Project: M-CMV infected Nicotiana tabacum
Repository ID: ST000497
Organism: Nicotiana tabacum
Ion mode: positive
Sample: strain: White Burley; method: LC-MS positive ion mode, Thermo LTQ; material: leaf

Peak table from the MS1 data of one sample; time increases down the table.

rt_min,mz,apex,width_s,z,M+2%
5.15,817.7,1.5e4,10,-,-
5.16,511.5,8.0e4,4,1,-
5.16,617.6,6.2e4,2,1,25
5.16,326.2,6.2e4,2,-,-
5.16,471.3,5.4e4,3,1,-
5.16,904.4,5.1e4,1,-,-
5.16,331.4,3.8e4,5,-,-
5.16,257.2,3.4e4,5,-,-
5.16,638.3,2.8e4,4,-,-
5.16,172.2,2.6e4,3,-,-
5.16,675.6,2.6e4,9,-,-
5.16,118.8,2.2e4,7,-,-
5.16,965.2,2.1e4,2,-,-
5.16,441.2,1.8e4,4,-,-
5.16,701.6,7.1e4,3,-,-
5.16,275.2,4.6e4,3,1,-
5.16,379.3,4.0e4,2,-,-
5.16,716.7,3.5e4,4,-,-
5.16,443.2,3.4e4,2,-,-
5.16,967.8,2.5e4,2,-,-
5.16,711.4,1.8e4,2,-,-
5.16,883.8,1.5e4,4,-,-
5.17,714.0,2.6e4,3,-,-
5.17,423.4,2.3e4,3,-,-
5.17,638.8,2.1e4,4,-,-
5.17,551.5,1.9e4,10,-,-
5.17,703.6,1.9e4,5,1,-
5.17,691.2,1.8e4,4,-,-
5.17,215.2,1.7e4,5,-,-
5.17,259.3,1.7e4,15,-,-
5.17,621.6,1.7e4,4,-,-
5.17,547.6,1.6e4,3,-,-
5.17,789.4,1.5e4,5,-,-
5.17,228.2,1.5e4,9,-,-
5.18,342.2,4.5e4,3,-,-
5.18,347.3,4.0e4,2,-,-
5.18,196.1,3.9e4,10,-,-
5.18,367.4,3.8e4,3,-,-
5.18,671.4,2.9e4,2,-,-
5.18,656.9,2.7e4,4,-,-
5.18,394.5,2.3e4,3,-,-
5.18,685.3,2.2e4,8,-,-
5.18,635.6,2.2e4,9,-,-
5.18,476.4,1.7e4,3,-,-
5.18,637.5,1.6e4,4,-,-
5.18,597.5,1.5e4,4,-,-
5.18,245.1,6.5e4,4,-,-
5.18,361.4,5.7e4,4,-,-
5.18,393.5,4.4e4,4,-,-
5.18,683.3,3.5e4,3,-,-
5.18,631.5,3.0e4,4,-,-
5.18,722.6,2.8e4,5,-,-
5.18,721.8,2.7e4,5,-,-
5.18,293.3,2.5e4,3,-,-
5.18,611.7,2.4e4,4,-,-
5.18,400.3,2.4e4,4,-,-
5.18,689.5,2.3e4,3,-,-
5.18,246.2,2.2e4,11,-,-
5.18,715.0,2.1e4,2,-,-
5.18,630.1,1.9e4,4,-,-
5.18,676.7,1.6e4,5,-,-
5.18,709.9,1.6e4,2,-,-
5.19,667.2,7.2e4,2,-,-
5.19,238.2,6.5e4,2,-,-
5.19,286.5,6.3e4,2,-,-
5.19,404.2,4.7e4,2,-,-
5.19,243.3,4.5e4,3,-,-
5.19,413.3,4.0e4,3,-,-
5.19,729.0,3.8e4,3,1,-
5.19,694.4,3.7e4,3,-,-
5.19,717.3,3.5e4,2,-,-
5.19,721.5,3.0e4,5,-,-
5.19,697.5,2.8e4,7,-,-
5.19,216.2,2.4e4,6,-,-
5.19,405.3,2.4e4,11,-,-
5.19,731.0,2.4e4,2,-,-
5.19,392.3,2.0e4,4,-,-
5.19,766.2,1.9e4,3,-,-
5.19,670.4,1.8e4,3,-,-
5.19,738.4,1.6e4,5,-,-
5.19,853.3,1.5e4,5,-,-
5.19,191.1,1.5e4,22,-,-
5.19,793.6,1.5e4,7,-,-
5.19,630.6,1.4e4,2,-,-
5.20,295.2,5.6e4,2,-,-
5.20,127.0,5.2e4,4,-,-
5.20,401.4,4.9e4,3,-,-
5.20,464.2,3.9e4,2,-,-
5.20,791.7,2.6e4,6,1,-
5.20,693.3,2.5e4,2,-,-
5.20,336.3,2.5e4,5,-,-
5.20,790.0,2.3e4,4,-,-
5.20,771.6,1.5e4,8,-,-
5.21,682.2,7.9e4,3,-,-
5.21,310.2,5.0e4,2,-,-
5.21,489.5,4.5e4,2,-,-
5.21,484.4,4.1e4,3,1,-
5.21,141.1,2.9e4,4,-,-
5.21,122.9,2.6e4,14,-,-
5.21,368.3,2.0e4,4,-,-
